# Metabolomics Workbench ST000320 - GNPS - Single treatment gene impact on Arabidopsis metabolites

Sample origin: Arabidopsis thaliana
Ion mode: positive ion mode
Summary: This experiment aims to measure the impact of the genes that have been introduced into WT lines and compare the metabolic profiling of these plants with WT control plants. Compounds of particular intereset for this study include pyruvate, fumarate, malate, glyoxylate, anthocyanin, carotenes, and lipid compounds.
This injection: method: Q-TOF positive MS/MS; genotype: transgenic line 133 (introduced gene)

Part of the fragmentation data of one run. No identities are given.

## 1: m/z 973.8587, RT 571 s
mz,intensity
67.0511,5
95.0835,7
97.0792,6
109.0978,9
121.0554,11
122.0752,6
138.1304,5
243.2040,8
261.2218,16
263.2358,10
317.2448,6
387.3431,6
463.3800,10
493.3870,9
501.3811,8
502.3769,8
561.4931,5
571.4877,8
599.5019,32
599.5776,6
600.5005,9
601.5165,18
602.5170,12
627.5357,22
628.5378,35
629.5535,25
629.6710,5
630.5534,29
655.5694,14
656.5731,14
657.5849,11
658.5770,14
659.6052,7
660.5980,13
937.8152,54
938.8282,100

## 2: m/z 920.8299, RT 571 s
mz,intensity
45.0445,100
69.0429,14
71.0859,9
107.0861,10
243.2091,5
261.2372,8
341.2942,5
387.4129,8
425.3288,5
515.4313,5
573.5036,4
575.5091,37
576.5328,6
577.5228,36
578.5323,5
591.5231,6
595.4673,6
597.4862,34
599.5093,10
603.5458,22
604.5266,4
605.5580,13
606.5413,10
622.2061,4
622.5412,5
623.5283,6
625.5264,29
629.5538,62
629.6961,5
629.8905,5
632.5730,5
646.5667,8
647.5694,9
867.7657,9
885.7964,19
903.7536,9

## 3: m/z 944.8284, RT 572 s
mz,intensity
69.0463,100
81.0655,20
95.0798,10
109.0676,26
131.0821,10
141.0854,11
159.0989,9
163.1398,10
175.1439,16
261.2148,12
317.2405,9
335.8099,15
337.2876,22
507.4373,11
573.4744,14
575.4929,16
597.4918,31
601.5124,65
602.5184,14
616.5031,17
625.5205,27
627.5345,11
629.5440,25
631.5256,15
631.5720,25
633.5629,28
645.5545,70
646.5410,15
646.6279,10
647.5587,68
648.5682,11
671.5625,13
756.6852,13
759.1896,21
909.8033,44
910.8105,24

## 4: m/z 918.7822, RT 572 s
mz,intensity
40.9627,13
69.0428,13
69.0688,14
109.1029,16
137.0899,13
177.1591,19
202.1677,9
231.2059,9
260.2084,9
278.2156,12
302.6786,10
335.2513,14
366.0163,14
403.3255,10
561.4557,10
572.4694,9
573.4720,20
573.5228,9
575.5020,100
577.5316,9
589.4763,15
590.4821,32
598.4983,16
599.4808,21
605.5427,25
607.5620,29
621.5520,34
629.5512,10
631.5593,13
634.5851,12
644.5117,12
644.5685,16
645.5358,88
659.5745,9
857.0948,11
883.7717,26

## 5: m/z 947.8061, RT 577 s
mz,intensity
45.0463,100
69.0459,15
70.0539,6
71.0477,6
243.1992,5
261.2264,5
313.2741,6
341.3046,5
408.2534,5
443.3686,6
533.4589,6
595.4827,10
596.4771,6
597.4930,5
601.5369,10
617.4912,5
623.5070,8
624.5235,6
627.5313,14
629.5587,7
630.5543,10
631.5712,7
633.5834,8
634.5933,6
646.5620,9
647.5405,8
651.5507,11
652.5320,14
652.5947,7
653.5444,6
819.6408,5
894.8022,6
911.8089,10
912.8066,25
912.8979,7
932.3478,5

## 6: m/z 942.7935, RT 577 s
mz,intensity
45.0474,17
59.0599,5
105.0708,10
181.1182,10
231.1958,9
233.1777,5
239.1688,6
241.1998,6
259.2019,6
277.2108,27
287.1931,5
307.2714,7
367.3264,19
424.2865,7
432.4749,5
519.3824,8
519.4543,6
538.2089,13
557.4617,9
585.4828,6
595.4949,11
597.4644,6
615.5004,96
615.6321,5
616.5034,8
625.5168,18
629.5560,25
631.5677,100
643.5241,52
645.5435,8
778.7886,6
874.7021,20
907.7797,24
909.2285,6
925.7786,14
933.4863,5

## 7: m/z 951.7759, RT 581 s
mz,intensity
71.0482,3
74.0961,3
81.0780,1
109.0994,2
137.1309,1
137.8284,1
169.9300,2
329.1661,1
351.9317,1
477.4647,1
512.8252,1
516.2900,1
571.3395,1
603.5361,2
606.1511,1
617.4694,1
642.5024,1
655.5636,1
668.4959,2
671.5638,1
673.5112,1
699.9145,1
873.8733,1
927.5425,2
927.6467,1
936.0529,1
945.5140,1
947.6523,1
951.7703,100

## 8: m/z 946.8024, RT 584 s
mz,intensity
69.0450,8
109.0620,7
109.1020,7
211.8224,8
255.1590,7
259.2044,10
261.2224,24
263.2225,6
299.2306,9
307.2262,8
317.2846,23
369.3069,18
377.2620,7
454.3828,6
573.4874,8
577.4799,8
595.4670,73
601.5219,18
623.4922,6
627.5300,28
629.5503,18
631.5689,8
632.5241,6
633.5884,22
633.7626,7
641.5452,6
643.5643,7
644.5605,10
649.5828,6
651.5330,100
651.6359,11
651.8773,6
893.7552,6
911.7908,33
911.8865,9
929.7514,38

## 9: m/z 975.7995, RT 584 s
mz,intensity
73.0778,7
203.1853,4
235.1541,4
243.1983,5
261.2065,12
311.2501,7
339.2991,5
341.2964,4
363.7757,5
372.8790,9
449.3881,4
476.3750,5
501.3931,6
521.4389,5
522.4164,5
533.4365,4
537.3951,9
538.4080,4
576.5128,4
577.4326,5
601.5117,5
602.4955,4
618.4772,4
628.5027,12
629.5450,15
630.5334,4
645.5156,5
657.5545,4
660.5948,7
661.6536,8
685.5964,4
835.4133,4
939.8310,5
958.9066,8
958.9745,5
975.7893,100

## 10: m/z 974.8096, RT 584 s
mz,intensity
43.0561,39
45.0439,18
59.0605,16
81.0604,30
161.1205,32
260.2004,29
261.2211,69
262.2248,34
263.2291,24
291.2634,24
299.2236,26
344.2578,22
405.3036,20
491.3876,41
501.3885,26
515.3534,19
521.4160,65
535.3895,31
559.4050,19
570.4644,32
599.4954,40
600.5157,27
627.5300,48
628.5273,67
628.5972,19
629.5434,100
657.5188,35
657.5808,29
661.5968,22
684.5131,20
799.6199,19
840.6967,19
920.8194,29
938.8175,44
939.8077,70
973.1141,31

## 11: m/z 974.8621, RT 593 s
mz,intensity
97.1042,11
102.0906,7
111.1112,7
121.0482,15
122.0791,7
128.1455,7
156.1371,11
261.2220,7
267.9860,15
298.7131,10
378.9266,7
409.8574,6
487.3371,7
521.4139,16
529.3796,8
575.4989,9
596.1234,7
601.5164,32
603.5322,18
605.5455,7
627.5408,7
628.4961,8
629.5511,100
631.5723,25
646.5830,9
647.5579,9
657.5817,36
658.6359,8
659.6102,25
673.5641,12
676.5803,9
677.5902,7
712.5316,10
856.7601,7
939.8416,60
940.8731,9

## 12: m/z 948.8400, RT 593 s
mz,intensity
69.0452,100
70.0412,18
70.0801,6
85.0641,13
101.9936,10
109.1024,5
121.1042,11
304.8901,5
310.0418,5
320.2627,6
346.8638,5
367.3142,6
402.3779,10
420.3415,11
467.2291,12
508.3931,7
526.7454,6
533.3994,8
557.4895,7
575.4983,14
577.5176,6
599.4717,5
603.5350,51
621.6457,7
629.5509,21
631.5585,30
633.5862,7
634.5886,14
648.5649,9
649.5734,16
657.5899,15
770.1254,5
815.7501,6
895.8278,5
912.7964,11
913.8292,13

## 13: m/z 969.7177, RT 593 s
mz,intensity
57.0077,3
88.0743,12
97.8608,3
116.0927,3
116.1339,5
116.1544,3
117.1060,3
132.0239,3
150.1698,3
303.9130,3
329.9266,3
339.8282,3
359.7430,3
454.7962,3
460.6578,3
480.4557,3
499.8863,2
542.9549,14
543.2315,3
564.0381,3
636.8100,5
649.3191,4
717.8826,3
722.7244,3
743.8295,4
769.6472,3
793.7861,2
822.8453,3
858.7585,3
880.8649,3
901.7242,100
901.9932,3
902.5915,3
902.7195,8
930.1317,4
939.1572,2

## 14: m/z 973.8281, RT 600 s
mz,intensity
69.0449,100
69.0863,6
125.1301,6
259.2114,8
260.2083,5
317.2425,5
336.2942,7
441.7499,8
478.2917,4
523.4259,5
575.4951,5
601.5175,8
602.5109,4
603.5270,10
625.5032,4
629.5402,19
630.5410,13
644.5545,4
645.5515,32
645.6315,5
646.5479,14
648.5432,3
659.6064,4
661.6085,5
673.5718,18
674.5764,13
675.5786,8
676.5961,9
678.5862,8
702.5567,8
713.4946,5
937.8058,10
938.8080,5
939.8439,13
956.8464,4
973.8259,8

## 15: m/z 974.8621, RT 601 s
mz,intensity
69.0452,100
69.1010,4
70.0494,19
110.1036,5
161.1200,4
163.1521,11
223.1716,5
247.2435,5
263.2366,4
294.2890,11
367.3294,8
395.1418,5
452.4986,5
588.3246,5
601.5173,7
602.5400,7
605.5405,8
627.5397,14
629.5503,72
630.5597,10
631.5663,9
645.5078,5
646.5782,6
651.2811,7
657.5751,9
659.5946,22
661.6010,7
669.2520,5
674.5898,11
685.6135,5
731.3853,5
904.7906,5
939.8389,23
940.8326,11
957.8622,6
964.2762,6

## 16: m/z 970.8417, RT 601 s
mz,intensity
50.9247,5
69.0727,5
123.0738,5
135.1161,5
161.1297,7
175.1462,7
259.2047,11
261.2077,6
277.2067,6
367.3123,10
583.2089,7
585.4826,15
615.5037,5
620.2754,6
622.0940,6
625.5136,14
626.5279,7
627.5353,5
629.5613,6
631.5576,6
643.5366,100
643.6555,14
645.5264,7
659.6008,68
659.7184,9
660.6030,7
671.5780,5
673.5829,8
675.5737,7
750.7402,5
833.2834,6
901.7275,11
902.7323,40
935.8159,20
938.0515,6
953.8106,9

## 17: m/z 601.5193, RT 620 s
mz,intensity
57.0687,96
73.0361,22
81.0656,12
86.8848,35
93.0639,43
93.0842,17
95.0840,22
97.1021,26
109.0990,35
112.9666,13
121.0981,15
147.1086,23
149.1337,19
163.1404,22
186.8150,12
221.1515,18
246.2671,13
268.0445,12
308.0588,20
318.2227,13
391.9979,13
406.1453,14
420.0377,12
424.2982,14
440.6505,12
444.3103,16
465.7403,13
521.0710,13
539.2759,14
551.9023,13
601.5222,100

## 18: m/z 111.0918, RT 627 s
mz,intensity
41.0282,18
46.0635,11
55.0392,17
56.0476,80
81.0462,43
82.9994,12
83.0584,23
95.0611,70
96.0658,37
108.9066,11
111.0890,100

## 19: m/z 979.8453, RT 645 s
mz,intensity
44.0508,9
45.0453,100
69.0433,16
79.0500,19
121.1001,8
130.9679,9
133.1039,24
261.2180,18
284.7255,12
287.9398,10
306.0600,8
308.1902,9
335.2505,15
599.5075,16
626.6716,8
627.5238,26
627.6011,13
628.5348,15
629.5302,8
647.5472,8
651.5194,8
653.5222,9
656.5394,8
681.5712,20
682.5794,11
683.5980,31
683.6863,9
684.6096,13
684.6680,8
794.6637,8
943.2229,8
943.8112,10
961.7903,14
962.8170,35
966.8820,8
979.8354,17

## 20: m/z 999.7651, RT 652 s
mz,intensity
42.0495,4
63.0310,9
85.1062,4
88.0759,17
88.1072,9
90.0739,12
106.0133,4
112.9270,4
120.8730,9
121.0468,5
188.0015,4
207.1064,4
248.7933,6
300.9320,4
322.2108,4
371.7279,4
493.5763,4
520.6412,4
549.1074,5
551.1611,5
579.1921,5
686.1998,5
715.6259,6
758.6339,10
761.5825,5
767.6479,7
768.2922,4
931.7717,100
931.9191,10
931.9994,6
932.0861,4
932.7682,21
935.1812,7
953.1425,4
999.7737,74

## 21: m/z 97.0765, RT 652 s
mz,intensity
44.8201,6
56.0488,100
58.8442,5
66.1162,6

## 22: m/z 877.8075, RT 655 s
mz,intensity
45.0448,2
97.1033,3
265.2519,4
313.2711,2
549.4877,5
550.4871,4
577.5204,100
577.7075,3
578.5247,93
579.5206,2
603.5370,54
604.5406,53
604.7230,2
606.5545,7
877.7971,6

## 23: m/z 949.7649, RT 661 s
mz,intensity
43.9924,3
54.9290,19
65.0082,3
80.1062,3
111.9560,3
117.0889,4
156.9627,2
208.0500,3
233.9974,2
238.7291,3
257.1935,3
296.2449,3
342.1830,3
404.1010,2
404.7114,3
411.6763,3
452.6608,2
461.6719,3
481.0836,3
500.4306,3
519.4976,3
534.5422,3
551.9991,3
553.3654,3
589.6093,3
780.5257,3
881.7631,22
882.7582,4
949.7672,100

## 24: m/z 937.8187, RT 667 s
mz,intensity
57.0083,8
81.0667,5
236.2505,5
261.2142,5
269.1559,5
271.2584,15
277.6943,5
293.0699,6
302.1038,5
312.9286,5
313.8032,6
335.2874,8
335.3133,5
335.9433,4
376.1618,5
445.9237,6
457.3788,7
484.1429,6
499.7952,6
503.4079,9
507.4441,7
522.9039,5
580.6177,5
627.5431,8
629.5516,6
651.1348,8
657.5675,9
659.6005,9
688.5043,5
740.8356,4
782.2746,5
818.4977,8
825.6236,4
879.0023,7
921.8628,6
937.8127,100

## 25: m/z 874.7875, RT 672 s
mz,intensity
93.0706,5
263.2449,2
313.2757,4
417.2786,2
444.8004,2
517.4691,2
550.1611,2
567.9827,2
573.4960,2
575.4983,20
576.4962,2
576.6149,2
577.5093,14
578.5232,2
578.7815,3
579.1131,3
579.8914,2
582.5507,2
584.5615,5
586.5558,4
596.0023,2
600.4967,5
601.5106,22
601.6639,2
602.5178,2
603.0377,2
604.5264,3
604.7543,2
606.5399,5
711.5291,2
748.9965,2
750.1600,2
761.5449,4
764.4196,2
857.7665,2
874.7923,100

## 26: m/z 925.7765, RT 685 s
mz,intensity
83.0790,24
93.0686,21
138.1733,25
144.9649,26
199.0322,19
252.2024,24
261.2182,30
354.2690,38
366.0060,23
395.7003,19
409.8475,19
431.4998,46
485.9154,20
505.9493,33
511.4332,35
543.1175,40
553.4569,28
577.9778,19
586.7639,21
597.4861,100
598.4852,47
599.5023,58
603.4375,24
627.5271,34
628.5244,73
629.5516,65
630.5510,68
630.6040,36
631.5497,40
654.0343,23
693.5218,19
753.4039,23
906.1252,31
907.7526,28
908.7830,66
909.7812,46

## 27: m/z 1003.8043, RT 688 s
mz,intensity
88.0808,7
116.1376,13
130.8231,3
134.1685,4
140.0021,3
201.9796,3
358.0621,7
400.4134,3
404.2869,3
431.0821,3
431.8125,7
448.1932,3
455.4597,3
519.4810,5
563.5147,3
581.0054,4
608.3941,3
625.7246,3
628.9471,3
645.4763,3
673.4888,4
686.1862,4
711.8810,3
736.4684,3
813.3591,3
863.5331,3
935.8006,75
935.9441,9
936.7993,21
937.0405,4
937.2183,4
946.0588,3
976.2415,4
979.8374,4
1003.8100,100

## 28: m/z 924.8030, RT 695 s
mz,intensity
98.1169,3
104.0942,2
111.1206,3
223.8527,2
233.0874,2
243.2024,4
261.2161,9
261.2792,2
263.2404,2
333.2229,3
373.3490,7
384.1198,2
396.0449,3
507.8443,2
568.3383,2
585.4546,2
593.5472,2
596.4654,2
597.4955,17
598.4865,5
599.4959,3
625.4940,5
625.5649,4
627.5209,22
628.5318,2
628.5976,2
629.5458,19
629.6147,4
641.5699,2
667.5660,2
748.1121,2
889.7227,3
907.7664,12
907.8898,2
922.0472,2
924.8087,100

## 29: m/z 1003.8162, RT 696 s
mz,intensity
53.9238,1
60.0798,1
115.9470,1
148.1929,1
152.9577,1
223.8846,1
300.1440,1
302.3381,1
430.7835,1
462.2147,1
506.0203,1
508.6598,3
508.7908,1
600.5044,2
600.5584,2
627.4645,1
695.2885,2
760.9585,2
770.5594,2
850.0638,2
918.7146,1
935.8080,13
1003.8157,100

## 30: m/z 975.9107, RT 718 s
mz,intensity
59.0631,31
71.0843,5
81.0682,6
97.0975,6
111.0789,5
141.1192,5
263.2301,7
274.2583,8
314.7142,6
575.5072,8
576.4852,10
577.5195,21
578.5267,18
603.5299,52
604.5404,48
605.5366,15
606.5433,9
619.5625,9
620.5696,10
631.5662,17
632.5705,13
646.4407,5
647.6038,12
648.6019,11
673.6379,7
674.6306,5
675.6309,100
675.8397,5
676.6313,97
676.8159,6
677.6449,26
678.6470,17
690.6234,5
701.6505,17
702.6461,16
975.9116,62

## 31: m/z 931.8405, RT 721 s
mz,intensity
53.9116,6
57.0736,7
59.0567,9
81.0713,25
99.1132,8
135.1125,7
246.2214,8
261.2181,6
264.2474,7
265.2373,5
339.2908,5
535.5226,6
575.4919,9
601.5289,14
602.5064,5
603.5347,100
604.5452,47
605.5466,7
606.5655,7
606.6747,5
629.5357,18
630.5445,27
630.6268,9
631.4008,7
631.5649,82
632.5614,84
633.5731,57
634.5856,28
635.5921,11
640.4630,5
657.5894,9
695.5446,9
731.0563,5
911.4373,4
913.6708,5
914.8344,7

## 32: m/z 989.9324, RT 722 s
mz,intensity
57.0671,3
69.0692,4
83.0865,7
97.0977,7
111.1216,5
137.1316,4
263.2317,3
265.2448,6
339.2858,4
426.3879,3
575.4933,8
576.5027,8
603.5289,60
604.5333,46
604.6671,3
605.5381,5
606.5403,7
631.5589,43
632.5677,24
633.5757,8
634.5792,9
659.5969,10
660.5870,8
661.6144,33
662.6126,33
687.6266,22
688.6230,17
689.6420,77
690.6454,100
690.8766,3
691.6621,24
692.6519,12
715.6609,13
716.6700,13
972.9009,3
989.9317,50

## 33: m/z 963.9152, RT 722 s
mz,intensity
57.0711,5
95.0923,5
111.1202,5
121.1030,3
163.1528,4
265.2625,3
577.5212,100
577.6661,5
578.5208,58
585.2667,3
605.1685,3
605.5506,38
606.5577,43
606.8893,3
607.2818,3
609.9746,4
633.5823,77
633.8082,3
634.5837,78
634.8356,3
635.5955,5
636.6000,4
661.6045,57
661.7405,8
662.6158,47
662.7954,3
663.6255,95
663.9333,3
664.6361,59
664.7943,3
665.6259,3
666.6498,5
689.6454,69
690.6533,65
865.9659,3
963.9031,30

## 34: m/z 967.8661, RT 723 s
mz,intensity
49.0376,1
59.0609,10
59.0824,1
60.0785,4
82.0715,2
88.0836,1
95.8711,1
98.1044,4
161.1334,2
162.1994,1
163.8652,1
175.1942,1
203.1695,2
217.1893,1
221.8390,1
244.7258,2
257.2094,1
333.3690,1
434.9063,1
483.1679,1
499.6960,3
560.5047,2
579.5247,1
594.8208,1
607.5638,2
666.6531,1
678.6357,1
680.6348,3
689.6290,3
692.6454,2
696.7126,1
711.6138,2
887.6246,1
959.5226,1
963.0635,1
967.8647,100

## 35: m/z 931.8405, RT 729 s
mz,intensity
45.0423,7
57.0783,3
86.0719,7
95.0759,4
109.0947,6
249.2558,5
256.1332,3
263.2189,8
366.1249,5
366.1819,3
371.0751,4
472.7830,4
576.5274,4
599.5089,3
600.4923,5
601.5154,9
602.5132,15
603.5317,100
604.5353,27
604.6843,3
605.9030,4
629.5441,20
630.5448,15
631.5656,97
632.4736,4
632.5685,55
632.7122,3
633.5822,31
633.8690,4
634.2762,4
634.5876,18
635.4036,4
658.5899,8
686.6773,4
864.7183,4
914.8214,7

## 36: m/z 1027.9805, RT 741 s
mz,intensity
81.0711,7
107.0913,3
109.0954,4
159.1069,4
193.1996,3
205.1916,3
207.2070,5
235.2513,5
247.2430,5
273.2579,3
275.2611,2
287.2733,5
355.3349,4
369.3454,5
385.3761,4
494.5239,3
511.5181,3
541.5319,3
655.8022,3
667.5775,5
677.6941,4
681.6896,10
681.7418,4
695.7018,46
695.8336,4
696.7068,6
707.7170,3
722.6680,3
739.6915,21
749.8144,2
765.7173,3
777.7844,3
983.9904,100
984.1788,4
984.9714,10
1027.9690,48

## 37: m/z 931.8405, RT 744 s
mz,intensity
45.0452,10
55.0613,9
81.0695,9
83.0894,6
109.0998,13
125.1014,10
263.2374,6
310.3152,13
314.0154,5
314.8025,12
321.3146,6
405.2436,6
482.5372,6
496.3506,6
553.2127,8
575.4876,9
577.5136,7
601.5232,18
602.5182,34
603.5356,38
603.6224,9
604.5272,71
629.5605,31
630.5512,20
631.5641,100
632.5657,52
632.7363,8
633.5929,21
634.2443,6
634.5797,21
639.9434,9
658.6102,6
668.3232,5
717.4351,8
896.8312,8
914.8348,11

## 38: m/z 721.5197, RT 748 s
mz,intensity
43.9774,3
59.0607,100
109.9223,2
180.8423,2
254.8658,2
273.1940,3
310.1746,3
319.7408,3
352.3185,3
372.9217,5
397.2668,16
427.4866,3
429.0439,4
436.0562,2
475.4713,2
540.9993,2
613.8262,5
681.5732,2

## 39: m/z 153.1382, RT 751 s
mz,intensity
55.0592,23
56.0532,13
59.0630,15
63.0540,10
81.0451,67
91.8699,10
96.0701,92
96.1035,13
98.9665,12
153.1347,100

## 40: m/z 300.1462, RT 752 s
mz,intensity
62.9219,14
106.0649,100
119.9648,10
125.9632,11
133.0074,17
175.0960,12
181.8580,26
230.9689,14
242.0706,11
252.0943,19
258.8711,12
270.0984,23
282.1414,33
289.8957,10
294.9789,13
